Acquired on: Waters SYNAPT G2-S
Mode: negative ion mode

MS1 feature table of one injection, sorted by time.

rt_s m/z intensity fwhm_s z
830 418.839 7.3e2 23 -
830 237.905 5.6e2 36 -
830 233.929 5.5e2 44 -
830 229.872 4.8e2 52 -
830 395.775 4.4e2 23 -
830 495.730 3.8e2 39 -
830 342.818 3.7e2 24 -
830 422.812 3.6e2 33 -
830 618.774 3.6e2 28 -
830 137.899 3.1e2 36 -
830 452.804 2.9e2 20 -
830 205.933 2.6e2 48 -
830 423.812 2.4e2 23 -
830 203.903 2.4e2 36 -
830 644.738 2.3e2 28 -
830 514.779 2.2e2 56 -
830 595.796 2.0e2 36 -
830 660.692 1.9e2 28 -
830 187.880 1.9e2 39 -
830 673.729 1.9e2 43 -
830 659.700 1.8e2 24 -
830 346.798 1.7e2 44 -
830 507.766 1.6e2 28 -
834 424.812 1.7e3 39 -
834 375.872 6.9e2 64 -
834 624.788 5.4e2 24 -
834 427.852 5.1e2 56 -
834 241.902 4.6e2 24 -
834 354.830 4.1e2 31 -
834 335.887 4.0e2 51 -
834 394.885 3.7e2 44 -
834 193.917 3.2e2 24 -
834 197.909 2.8e2 48 -
834 341.860 2.5e2 44 -
834 357.824 2.5e2 31 -
834 445.823 1.8e2 39 -
834 392.777 1.8e2 20 -
834 631.704 1.3e2 28 -
839 167.918 1.1e3 44 -
839 117.936 6.9e2 36 -
